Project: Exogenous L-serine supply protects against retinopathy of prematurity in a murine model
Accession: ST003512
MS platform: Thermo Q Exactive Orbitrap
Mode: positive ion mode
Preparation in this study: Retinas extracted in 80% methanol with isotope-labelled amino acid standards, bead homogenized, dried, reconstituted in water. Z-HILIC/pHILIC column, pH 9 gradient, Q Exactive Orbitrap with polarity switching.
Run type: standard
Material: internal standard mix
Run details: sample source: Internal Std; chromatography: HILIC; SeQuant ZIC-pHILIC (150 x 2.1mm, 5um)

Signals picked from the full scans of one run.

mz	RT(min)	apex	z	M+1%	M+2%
324.1463	3.38	1.6e4	-	-	-
169.1219	3.38	1.6e4	-	-	-
200.1274	3.38	1.4e4	-	-	-
206.1233	3.38	1.3e4	-	-	-
94.0655	3.38	1.3e4	-	-	-
239.1271	3.38	1.2e4	-	-	-
213.1114	3.38	1.2e4	-	-	-
231.1696	3.38	1.2e4	-	-	-
127.0753	3.38	1.1e4	-	-	-
85.0653	3.38	1.1e4	-	-	-
69.0341	3.38	1.1e4	-	-	-
215.1273	3.38	1.1e4	-	-	-
273.0600	3.38	1.1e4	-	-	-
213.1478	3.38	1.1e4	-	-	-
215.1384	3.38	9.0e3	-	-	-
203.1060	3.38	8.4e3	-	-	-
151.0750	3.38	7.6e3	-	-	-
218.2108	3.40	3.7e4	-	-	-
315.2996	3.40	2.6e4	-	-	-
147.9770	3.40	1.7e4	-	-	-
184.0600	3.40	1.4e4	-	-	-
255.1193	3.40	1.2e4	-	-	-
136.0754	3.40	1.1e4	-	-	-
473.3193	3.40	1.0e4	-	-	-
313.2840	3.40	9.3e3	-	-	-
132.9645	3.42	2.5e4	-	-	-
219.8985	3.42	1.9e4	-	-	-
128.0817	3.44	5.2e4	-	-	-
144.9508	3.44	4.4e4	-	-	-
89.0350	3.44	3.5e4	-	-	-
156.0763	3.44	3.4e4	-	-	-
131.0814	3.44	3.3e4	-	-	-
99.0668	3.44	2.7e4	-	-	-
170.0919	3.44	2.4e4	-	-	-
146.9484	3.44	2.1e4	-	-	-
167.0924	3.44	2.0e4	-	-	-
125.0597	3.44	1.6e4	-	-	-
74.0719	3.44	1.4e4	-	-	-
144.1018	3.44	1.4e4	-	-	-
90.0554	3.44	1.3e4	-	-	-
345.0967	3.44	1.0e4	-	-	-
225.0975	3.44	9.6e3	-	-	-
155.0811	3.44	7.4e3	-	-	-
145.0136	3.47	5.1e4	-	-	-
145.9789	3.47	2.9e4	-	-	-
316.9778	3.47	2.5e4	-	-	-
135.1014	3.47	2.3e4	-	-	-
147.0123	3.47	2.3e4	-	-	-
207.1485	3.47	1.1e4	-	-	-
225.1261	3.47	9.6e3	-	-	-
213.0726	3.47	9.6e3	-	-	-
235.0601	3.49	3.2e4	-	-	-
265.1636	3.49	2.6e4	-	-	-
97.9917	3.49	2.2e4	-	-	-
388.2529	3.49	1.7e4	-	-	-
138.0911	3.49	1.1e4	-	-	-
225.9984	3.49	1.1e4	-	-	-
200.0731	3.49	6.8e3	-	-	-
166.1070	3.49	6.7e3	-	-	-
327.2004	3.51	1.1e4	-	-	-
292.1201	3.51	1.0e4	-	-	-
171.1123	3.51	9.0e3	-	-	-
359.0246	3.51	8.7e3	-	-	-
391.2831	3.51	7.8e3	-	-	-
384.9896	3.51	7.2e3	-	-	-
143.1064	3.51	6.7e3	-	-	-
217.1541	3.53	3.5e4	-	-	-
168.9920	3.53	2.8e4	-	-	-
140.1068	3.53	2.8e4	-	-	-
282.0470	3.53	1.1e4	-	-	-
240.9970	3.53	8.9e3	-	-	-
148.0964	3.53	8.4e3	-	-	-
286.9790	3.53	7.1e3	-	-	-
168.0320	3.56	3.9e4	-	-	-
344.2269	3.56	3.0e4	-	-	-
167.9551	3.56	1.5e4	-	-	-
154.0859	3.56	1.3e4	-	-	-
133.0759	3.56	7.9e3	-	-	-
282.0511	3.56	6.8e3	-	-	-
225.1089	3.56	6.8e3	-	-	-
229.9140	3.58	2.0e4	-	-	-
400.8945	3.58	1.5e4	-	-	-
172.0420	3.58	7.9e3	-	-	-
388.9320	3.58	7.7e3	-	-	-
133.0314	3.58	6.6e3	-	-	-
168.9927	3.60	5.4e4	-	-	-
116.0707	3.60	3.5e4	-	-	-
179.1273	3.60	2.1e4	-	-	-
349.9085	3.60	1.9e4	-	-	-
274.9350	3.60	1.7e4	-	-	-
122.0093	3.60	1.6e4	-	-	-
234.0146	3.60	1.6e4	-	-	-
166.9853	3.60	1.5e4	-	-	-
128.9534	3.60	1.1e4	-	-	-
351.9065	3.60	9.6e3	-	-	-
231.9124	3.60	9.5e3	-	-	-
192.9883	3.60	8.6e3	-	-	-
225.0142	3.60	7.1e3	-	-	-
142.0496	3.60	6.0e3	-	-	-
135.0134	3.62	1.5e4	-	-	-
268.0451	3.62	1.3e4	-	-	-
137.0819	3.64	5.3e4	-	-	-
117.0659	3.64	3.5e4	-	-	-
128.0817	3.64	3.0e4	-	-	-
168.0335	3.64	2.8e4	-	-	-
156.0763	3.64	2.7e4	-	-	-
123.0665	3.64	2.6e4	-	-	-
142.0972	3.64	1.4e4	-	-	-
106.0865	3.64	7.9e3	-	-	-
151.0611	3.64	7.4e3	-	-	-
78.3382	3.64	6.7e3	-	-	-
183.9880	3.67	4.9e4	-	-	-
182.9223	3.67	1.4e4	-	-	-
227.9430	3.67	1.3e4	-	-	-
303.9962	3.67	8.2e3	-	-	-
244.0920	3.67	7.8e3	-	-	-
283.1743	3.69	3.6e4	1	15	-
317.9366	3.69	3.2e4	-	-	-
126.0913	3.69	1.9e4	-	-	-
319.9350	3.69	1.4e4	-	-	-
142.0861	3.69	1.1e4	-	-	-
114.0693	3.69	1.1e4	-	-	-
124.0757	3.69	8.7e3	-	-	-
216.1587	3.69	5.9e3	-	-	-
207.0039	3.71	2.1e4	-	-	-
300.2008	3.75	3.4e4	-	-	-
129.1021	3.75	2.7e4	-	-	-
133.1051	3.75	8.8e3	-	-	-
150.1121	3.75	7.5e3	-	-	-
146.9483	3.78	1.4e4	-	-	-
200.0579	3.78	1.1e4	-	-	-
156.9614	3.78	8.3e3	-	-	-
224.0480	3.78	7.1e3	-	-	-
342.9742	3.78	6.6e3	-	-	-
274.9308	3.78	6.2e3	-	-	-
198.0520	3.80	1.6e4	-	-	-
121.0760	3.80	6.3e3	-	-	-
221.7316	3.80	6.0e3	-	-	-
201.1115	3.82	6.8e3	-	-	-
591.4951	3.82	6.4e3	-	-	-
130.0660	3.84	2.9e4	-	-	-
120.0557	3.84	2.6e4	-	-	-
124.0505	3.84	1.0e4	-	-	-
152.1277	3.84	8.7e3	-	-	-
131.0813	3.84	6.6e3	-	-	-
182.0087	3.86	6.8e3	-	-	-
184.1116	3.86	6.2e3	-	-	-
156.1492	3.86	6.0e3	-	-	-
87.0527	3.89	9.6e3	-	-	-
216.0348	3.89	6.6e3	-	-	-
240.1515	3.91	1.1e4	-	-	-
152.1066	3.91	9.2e3	-	-	-
235.1686	3.91	6.7e3	-	-	-
210.8982	3.91	6.6e3	-	-	-
285.1300	3.91	6.5e3	-	-	-
144.9498	3.93	3.9e4	-	-	-
101.0793	3.95	1.7e4	-	-	-
322.8466	3.95	1.0e4	-	-	-
193.1218	3.95	6.8e3	-	-	-
252.1255	3.95	6.7e3	-	-	-
194.8854	3.98	2.2e4	-	-	-
393.2850	3.98	1.4e4	-	-	-
343.9508	3.98	9.3e3	-	-	-
309.2262	3.98	6.8e3	-	-	-
181.0854	3.98	6.0e3	-	-	-
241.1038	4.00	1.3e4	-	-	-
376.2585	4.00	1.0e4	-	-	-
638.5701	4.00	6.9e3	-	-	-
256.1747	4.02	1.7e4	-	-	-
324.8447	4.02	1.2e4	-	-	-
146.0631	4.02	9.1e3	-	-	-
163.0385	4.05	7.7e3	-	-	-
123.0665	4.07	5.6e4	-	-	-
129.0658	4.07	5.5e4	-	-	-
142.0610	4.07	5.4e4	-	-	-
139.0975	4.07	5.4e4	-	-	-
142.0973	4.07	5.2e4	-	-	-
179.0922	4.07	4.7e4	-	-	-
115.0503	4.07	4.2e4	-	-	-
100.0397	4.07	4.1e4	-	-	-
145.0968	4.07	4.1e4	-	-	-
99.0669	4.07	4.0e4	-	-	-
149.0818	4.07	3.9e4	-	-	-
96.0560	4.07	3.6e4	-	-	-
165.0767	4.07	3.5e4	-	-	-
133.0616	4.07	3.4e4	-	-	-
99.0920	4.07	3.3e4	-	-	-
193.1079	4.07	3.3e4	-	-	-
143.0814	4.07	3.1e4	-	-	-
72.0450	4.07	3.0e4	-	-	-
163.0974	4.07	2.8e4	-	-	-
184.1075	4.07	2.8e4	-	-	-
141.0656	4.07	2.8e4	-	-	-
172.0711	4.07	2.7e4	-	-	-
168.1127	4.07	2.6e4	-	-	-
127.0501	4.07	2.6e4	-	-	-
124.0506	4.07	2.5e4	-	-	-
138.1024	4.07	2.5e4	-	-	-
102.0553	4.07	2.5e4	-	-	-
195.0872	4.07	2.2e4	-	-	-
